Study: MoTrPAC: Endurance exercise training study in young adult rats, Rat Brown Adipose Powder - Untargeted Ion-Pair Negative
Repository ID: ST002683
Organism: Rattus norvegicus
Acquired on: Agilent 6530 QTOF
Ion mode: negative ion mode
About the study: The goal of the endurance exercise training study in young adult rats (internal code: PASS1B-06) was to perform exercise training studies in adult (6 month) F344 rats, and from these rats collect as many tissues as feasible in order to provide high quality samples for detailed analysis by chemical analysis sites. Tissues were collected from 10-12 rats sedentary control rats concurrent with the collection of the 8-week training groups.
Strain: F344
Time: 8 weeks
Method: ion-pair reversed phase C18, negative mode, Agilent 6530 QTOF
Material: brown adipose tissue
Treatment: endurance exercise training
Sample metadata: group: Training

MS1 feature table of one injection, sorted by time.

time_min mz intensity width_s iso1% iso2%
4.37 266.947 6.2e3 7 - -
4.39 335.049 2.2e3 6 - -
4.40 197.032 6.3e3 8 - -
4.42 183.016 8.2e3 10 - -
4.42 165.006 7.2e3 9 20 -
4.42 955.972 5.4e3 3 - -
4.44 982.996 6.6e3 5 - -
4.44 966.000 6.1e3 4 - -
4.44 1155.978 4.9e3 3 - -
4.44 1035.935 3.9e3 3 - -
4.44 342.983 2.3e3 8 - -
4.47 482.984 2.1e3 49 - -
4.47 394.965 2.1e3 10 - -
4.49 450.923 2.1e3 12 - -
4.50 574.949 2.6e3 41 - -
4.50 370.922 1.9e3 70 - -
4.50 390.965 1.9e3 14 - -
4.52 374.993 5.5e3 71 - -
4.52 365.135 2.4e3 8 - -
4.52 505.000 1.9e3 36 - -
4.52 580.985 1.9e3 16 - -
4.54 381.009 4.9e3 70 - -
4.54 605.911 2.9e3 17 - -
4.54 558.965 2.1e3 26 - -
4.54 425.923 1.8e3 11 - -
4.55 529.924 5.4e3 69 - -
4.55 456.996 3.4e3 51 - -
4.55 463.012 3.2e3 35 - -
4.55 510.934 2.4e3 13 - -
4.55 562.987 2.1e3 19 - -
4.55 638.973 1.9e3 55 - -
4.57 573.955 1.9e3 12 - -
4.59 474.968 5.6e3 61 - -
4.59 556.971 4.4e3 18 - -
4.59 480.883 2.5e3 16 - -
4.59 689.903 2.2e3 32 67 -
4.59 587.939 2.1e3 21 - -
4.59 525.905 2.0e3 15 49 -
4.59 390.859 1.9e3 52 - -
4.60 511.952 4.0e3 70 - -
4.60 410.941 2.8e3 14 - -
4.60 289.883 2.7e3 13 - -
4.60 449.917 2.5e3 18 - -
4.60 534.925 2.3e3 11 - -
4.60 531.979 2.2e3 72 - -
4.62 538.998 2.6e3 20 - -
4.62 490.834 1.8e3 15 - -
4.64 517.966 2.0e3 15 - -
4.65 611.920 2.2e3 14 - -
4.69 322.061 6.4e3 8 - -
4.69 164.072 5.5e3 7 - -
4.69 337.026 4.2e3 7 - -
4.69 422.037 3.4e3 8 - -
4.69 331.091 3.3e3 10 - -
4.69 173.102 3.1e3 5 - -
4.69 504.040 2.8e3 8 - -
4.69 413.094 2.4e3 10 - -
4.69 340.034 2.4e3 9 - -
4.69 255.105 2.3e3 5 - -
4.69 509.121 2.2e3 4 - -
4.69 633.954 2.0e3 17 - -
4.69 586.043 2.0e3 8 - -
4.69 634.973 1.9e3 6 - -
4.69 100.933 1.9e3 29 - -
4.70 246.075 3.6e3 8 - -
4.70 372.993 3.1e3 5 - -
4.70 580.025 2.5e3 7 - -
4.70 501.032 2.3e3 4 - -
4.70 346.056 2.3e3 10 - -
4.70 436.149 2.2e3 4 - -
4.70 349.065 2.0e3 6 - -
4.70 419.029 2.0e3 7 - -
4.70 351.132 1.9e3 4 - -
4.72 404.064 4.4e3 9 - -
4.72 586.942 2.2e3 7 - -
4.72 173.962 2.1e3 7 - -
4.72 537.998 1.8e3 55 - -
4.74 492.952 2.0e3 7 - -
4.75 349.939 2.4e3 68 - -
4.75 669.939 1.8e3 28 - -
4.77 472.966 1.9e3 36 - -
4.82 409.960 1.8e3 19 - -
4.83 159.940 3.4e3 57 - -
4.87 517.967 1.9e3 10 - -
4.87 450.919 1.9e3 14 - -
4.88 510.936 1.9e3 42 - -
4.88 518.948 1.9e3 7 - -
4.90 494.936 2.3e3 19 - -
4.90 305.023 1.9e3 76 - -
4.92 605.909 2.9e3 48 - -
4.92 475.970 1.8e3 11 - -
4.93 449.917 2.9e3 57 - -
4.95 603.041 2.7e3 11 - -
4.95 657.942 2.1e3 15 - -
4.95 433.937 1.9e3 7 - -
4.95 565.892 1.9e3 46 - -
4.97 623.882 2.4e3 45 - -
4.97 383.115 2.0e3 10 - -
4.97 660.055 2.0e3 12 - -
4.97 657.950 1.9e3 17 - -
